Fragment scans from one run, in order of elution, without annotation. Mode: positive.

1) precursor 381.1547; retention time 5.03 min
"381.154","882"
"363.144","1000"
"345.134","725"
"335.149","549"
"317.139","919"
"299.128","700"
"289.143","449"
"271.133","601"
"243.138","409"
"229.123","401"

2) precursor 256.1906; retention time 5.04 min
"256.192","193"
"238.181","42"
"199.136","68"
"188.128","615"
"170.118","72"
"132.066","67"
"120.066","1000"
"102.055","406"
"87.044","148"
"84.081","59"

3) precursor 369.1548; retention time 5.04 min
"351.144","873"
"333.133","983"
"323.148","467"
"315.123","460"
"305.138","1000"
"287.128","994"
"259.133","700"
"245.117","541"
"241.123","490"
"217.123","470"

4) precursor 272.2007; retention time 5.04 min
"272.201","1000"
"254.190","119"
"213.160","58"
"179.143","198"
"172.112","114"
"135.117","716"
"123.081","251"
"121.101","562"
"95.086","59"
"94.065","310"

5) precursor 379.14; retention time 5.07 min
"379.137","1000"
"361.166","598"
"361.129","448"
"343.155","463"
"333.170","292"
"333.134","369"
"315.159","536"
"315.122","487"
"297.148","351"
"287.128","328"

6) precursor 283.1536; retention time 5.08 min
"283.154","771"
"265.144","375"
"247.133","246"
"219.102","223"
"209.081","722"
"181.122","332"
"181.086","314"
"163.112","1000"
"151.112","233"
"103.039","285"

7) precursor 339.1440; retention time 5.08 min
"339.144","990"
"321.134","756"
"303.123","701"
"293.138","709"
"275.128","1000"
"257.118","561"
"247.133","486"
"233.117","447"
"229.122","555"
"109.065","433"

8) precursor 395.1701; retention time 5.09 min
"395.169","1000"
"377.161","758"
"359.150","736"
"349.166","344"
"331.154","767"
"313.143","673"
"285.148","443"
"271.133","343"
"243.138","320"
"203.107","304"

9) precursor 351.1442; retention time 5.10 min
"351.143","1000"
"333.171","371"
"333.133","587"
"315.159","329"
"315.122","340"
"305.138","392"
"287.128","539"
"269.117","300"
"259.133","367"
"241.122","322"

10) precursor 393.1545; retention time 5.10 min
"393.154","1000"
"375.145","458"
"357.134","253"
"347.150","315"
"329.175","196"
"329.139","393"
"311.127","243"
"301.143","263"
"283.133","235"
"241.122","203"

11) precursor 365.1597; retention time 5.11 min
"365.160","1000"
"347.150","719"
"329.138","526"
"319.155","512"
"301.143","822"
"283.133","438"
"273.148","376"
"259.132","303"
"255.138","418"
"171.117","271"

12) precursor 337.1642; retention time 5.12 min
"337.164","1000"
"319.154","645"
"319.117","421"
"301.143","452"
"291.123","328"
"273.148","486"
"273.112","385"
"255.138","301"
"231.138","316"
"217.122","314"

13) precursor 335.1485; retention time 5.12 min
"335.148","1000"
"317.139","428"
"299.128","227"
"289.144","360"
"275.211","264"
"271.133","353"
"243.138","227"
"229.122","252"
"187.112","177"
"173.096","176"

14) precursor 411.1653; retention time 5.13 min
"393.153","1000"
"375.144","823"
"365.161","452"
"347.150","861"
"329.139","848"
"311.127","430"
"301.143","680"
"287.127","482"
"283.132","483"
"123.081","372"

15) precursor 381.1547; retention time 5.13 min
"381.153","954"
"363.144","1000"
"345.170","451"
"345.134","683"
"335.149","602"
"317.139","953"
"299.128","660"
"289.143","502"
"271.133","644"
"121.101","532"

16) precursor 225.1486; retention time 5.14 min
"225.149","240"
"207.138","881"
"167.107","87"
"151.075","102"
"125.096","66"
"123.117","619"
"121.101","74"
"107.085","93"
"99.044","83"
"85.028","1000"

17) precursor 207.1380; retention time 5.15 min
"207.138","386"
"151.075","47"
"123.117","420"
"85.029","1000"

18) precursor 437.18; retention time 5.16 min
"437.185","1000"
"419.175","572"
"401.161","481"
"373.166","483"
"355.154","483"
"327.160","315"
"313.143","306"
"309.148","303"
"267.138","267"
"109.065","227"

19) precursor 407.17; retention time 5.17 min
"407.170","1000"
"389.161","611"
"371.149","378"
"361.166","342"
"343.155","559"
"325.143","271"
"315.159","267"
"297.148","386"
"279.137","236"
"255.138","260"

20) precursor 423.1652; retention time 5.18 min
"405.150","970"
"387.190","467"
"387.139","678"
"377.161","560"
"359.149","1000"
"341.176","434"
"341.138","735"
"331.154","482"
"313.143","606"
"241.123","409"

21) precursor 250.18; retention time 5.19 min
"250.180","1000"
"173.133","208"
"137.120","92"
"133.101","93"
"131.086","156"
"122.096","112"
"119.086","116"
"107.086","147"
"93.070","94"
"81.070","90"

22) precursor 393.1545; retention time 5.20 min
"393.153","1000"
"375.144","446"
"357.134","324"
"347.150","361"
"329.138","445"
"311.127","246"
"301.143","283"
"283.133","199"
"255.138","193"
"241.123","196"

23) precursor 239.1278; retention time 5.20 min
"239.127","600"
"221.117","877"
"203.107","535"
"193.122","372"
"183.065","427"
"161.096","665"
"155.070","681"
"153.091","273"
"113.060","1000"
"83.049","295"

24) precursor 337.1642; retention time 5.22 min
"337.164","1000"
"319.155","600"
"319.118","304"
"301.143","397"
"291.159","296"
"291.123","285"
"273.149","533"
"273.112","306"
"255.138","283"
"231.138","258"

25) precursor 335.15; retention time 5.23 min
"335.148","1000"
"317.176","292"
"317.139","479"
"289.144","376"
"271.133","397"
"243.138","326"
"229.122","280"
"215.107","232"
"187.112","222"
"109.065","268"

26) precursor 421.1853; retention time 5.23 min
"421.189","1000"
"403.182","540"
"403.138","343"
"385.167","362"
"375.140","305"
"357.171","413"
"357.133","355"
"339.160","360"
"329.138","223"
"311.164","294"

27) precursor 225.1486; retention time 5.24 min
"225.148","436"
"207.138","790"
"189.128","402"
"179.107","389"
"167.107","390"
"149.096","457"
"123.080","700"
"109.065","390"
"107.086","540"
"99.044","1000"

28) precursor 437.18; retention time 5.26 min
"437.184","1000"
"419.172","719"
"401.161","709"
"391.180","317"
"383.147","369"
"373.166","527"
"355.154","560"
"327.159","430"
"313.143","356"
"309.148","305"

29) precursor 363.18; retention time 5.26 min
"345.174","1000"
"345.134","811"
"327.161","578"
"327.123","563"
"317.176","440"
"317.139","709"
"299.164","760"
"299.128","740"
"271.133","564"
"257.153","431"

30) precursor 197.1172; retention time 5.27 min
"197.117","556"
"179.107","273"
"165.074","286"
"155.107","1000"
"151.112","89"
"137.096","112"
"133.101","102"
"125.096","153"
"109.101","343"
"107.086","238"

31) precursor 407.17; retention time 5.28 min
"407.169","1000"
"389.159","549"
"371.149","364"
"361.166","283"
"343.155","484"
"325.143","309"
"315.159","233"
"297.148","318"
"283.133","209"
"255.138","218"

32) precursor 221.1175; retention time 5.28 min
"221.116","358"
"203.107","522"
"175.112","67"
"165.055","531"
"163.076","140"
"161.096","1000"
"137.096","249"
"133.101","57"
"85.029","360"
"83.049","131"

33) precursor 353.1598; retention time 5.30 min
"353.159","1000"
"335.149","926"
"317.138","867"
"307.153","465"
"299.127","362"
"289.143","969"
"271.133","671"
"247.133","400"
"243.138","552"
"229.122","470"

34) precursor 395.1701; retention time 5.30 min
"395.169","1000"
"377.159","835"
"359.150","749"
"349.166","375"
"341.138","386"
"331.154","917"
"313.143","651"
"285.148","480"
"271.133","448"
"267.138","356"

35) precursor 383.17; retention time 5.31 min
"365.159","970"
"347.150","851"
"329.139","472"
"319.155","1000"
"301.144","938"
"286.179","696"
"283.133","445"
"273.149","686"
"259.134","462"
"255.137","437"

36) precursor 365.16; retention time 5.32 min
"365.159","1000"
"347.149","774"
"329.138","509"
"319.154","446"
"301.143","673"
"283.133","392"
"273.149","353"
"255.138","419"
"241.123","277"
"213.127","278"

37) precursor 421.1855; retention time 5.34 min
"421.190","1000"
"403.181","326"
"403.128","244"
"385.169","262"
"375.141","179"
"357.171","277"
"357.132","181"
"339.159","235"
"311.164","197"
"267.138","151"

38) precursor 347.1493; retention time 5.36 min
"347.148","1000"
"329.176","307"
"329.139","367"
"301.144","378"
"283.169","207"
"283.133","306"
"279.134","190"
"255.138","243"
"241.122","175"
"213.128","202"

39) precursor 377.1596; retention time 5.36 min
"377.159","1000"
"359.150","407"
"341.139","246"
"331.154","316"
"313.143","316"
"295.133","149"
"285.148","199"
"271.133","163"
"267.138","175"
"171.117","156"

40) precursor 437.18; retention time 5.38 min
"437.183","1000"
"419.173","635"
"401.157","582"
"383.145","298"
"373.166","575"
"359.149","315"
"355.155","642"
"327.159","368"
"313.143","314"
"309.148","315"

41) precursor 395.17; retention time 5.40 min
"395.169","1000"
"377.159","872"
"359.149","631"
"349.165","400"
"341.139","357"
"331.154","769"
"313.143","530"
"303.159","347"
"285.148","465"
"271.133","327"

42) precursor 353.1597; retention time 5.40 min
"353.159","864"
"335.149","998"
"317.138","801"
"307.154","543"
"289.143","1000"
"271.133","677"
"261.148","348"
"243.138","641"
"229.123","548"
"187.112","316"

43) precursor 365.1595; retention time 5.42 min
"365.159","1000"
"347.150","649"
"329.138","471"
"319.155","501"
"301.143","687"
"283.133","386"
"273.148","354"
"255.138","387"
"241.122","284"
"171.117","285"

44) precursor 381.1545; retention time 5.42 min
"381.153","923"
"363.182","475"
"363.144","1000"
"345.171","503"
"345.133","601"
"335.149","514"
"317.138","983"
"299.164","503"
"299.127","610"
"271.133","633"

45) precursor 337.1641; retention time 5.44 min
"337.164","1000"
"319.154","735"
"319.118","268"
"301.143","490"
"291.159","323"
"273.149","593"
"273.113","269"
"255.138","309"
"231.138","406"
"159.117","301"

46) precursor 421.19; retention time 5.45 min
"421.187","1000"
"403.180","465"
"403.136","227"
"385.167","312"
"375.139","236"
"357.170","385"
"357.133","226"
"339.159","357"
"311.164","289"
"217.178","216"

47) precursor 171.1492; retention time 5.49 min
"171.149","1000"
"89.071","698"
"83.086","114"

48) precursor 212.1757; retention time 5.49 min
"212.176","834"
"170.154","1000"
"152.144","417"

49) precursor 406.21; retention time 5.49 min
"406.216","1000"
"388.205","892"
"234.150","41"
"216.139","82"
"188.144","44"
"136.112","42"
"119.084","138"
"113.014","59"
"93.069","43"
"91.053","94"

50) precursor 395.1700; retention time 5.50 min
"395.169","947"
"377.160","1000"
"359.149","732"
"349.166","442"
"331.154","908"
"313.143","809"
"303.159","379"
"285.148","589"
"271.133","394"
"243.138","343"

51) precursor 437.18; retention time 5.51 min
"437.179","1000"
"419.171","708"
"401.159","604"
"391.178","292"
"373.165","581"
"355.154","454"
"327.159","445"
"313.143","307"
"309.148","324"
"267.138","284"

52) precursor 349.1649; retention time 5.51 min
"349.165","1000"
"331.155","607"
"331.119","274"
"313.143","386"
"303.159","456"
"285.149","478"
"267.138","276"
"257.154","311"
"243.138","248"
"229.123","249"

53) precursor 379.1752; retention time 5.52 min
"363.182","491"
"363.144","1000"
"345.170","646"
"345.133","601"
"335.148","570"
"317.175","535"
"317.138","961"
"299.164","522"
"299.127","674"
"271.133","675"

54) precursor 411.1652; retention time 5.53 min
"393.149","805"
"375.140","731"
"365.161","596"
"357.133","484"
"347.150","1000"
"329.175","494"
"329.138","876"
"301.143","657"
"283.133","525"
"255.138","486"

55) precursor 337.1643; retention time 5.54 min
"337.164","1000"
"319.154","700"
"319.117","249"
"301.143","436"
"291.159","334"
"273.148","548"
"255.137","277"
"245.153","229"
"231.138","266"
"203.106","257"

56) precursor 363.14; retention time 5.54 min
"363.142","1000"
"345.171","406"
"345.133","361"
"327.160","251"
"317.138","300"
"299.164","322"
"299.127","298"
"281.153","212"
"271.132","244"
"253.122","193"

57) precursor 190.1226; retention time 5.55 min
"190.122","1000"
"175.063","168"
"173.096","93"
"162.091","292"
"147.068","305"
"146.060","82"
"145.101","86"
"131.086","112"
"98.060","55"
"91.054","287"

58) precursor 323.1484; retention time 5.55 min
"323.148","1000"
"305.175","363"
"305.138","554"
"287.164","283"
"287.128","331"
"277.143","321"
"259.133","503"
"231.138","387"
"217.123","326"
"213.128","239"

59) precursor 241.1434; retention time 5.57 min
"223.133","800"
"205.122","881"
"181.122","533"
"177.128","406"
"165.091","486"
"163.112","860"
"159.117","449"
"125.096","881"
"123.080","421"
"107.086","1000"

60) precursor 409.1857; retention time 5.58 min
"409.189","1000"
"391.180","751"
"391.138","583"
"373.168","682"
"345.171","722"
"345.134","528"
"327.159","714"
"299.164","495"
"285.149","420"
"171.117","397"

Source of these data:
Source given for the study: environmental samples
Mass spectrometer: Q Exactive
Preparation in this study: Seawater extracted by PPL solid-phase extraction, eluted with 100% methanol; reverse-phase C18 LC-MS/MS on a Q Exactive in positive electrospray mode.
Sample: extract: PPL solid-phase extraction, methanol elution; method: C18 reverse phase, positive ESI, Q Exactive; material: seawater dissolved organic matter; latitude and longitude as deposited: 34.85 N, 121.52 W
Title: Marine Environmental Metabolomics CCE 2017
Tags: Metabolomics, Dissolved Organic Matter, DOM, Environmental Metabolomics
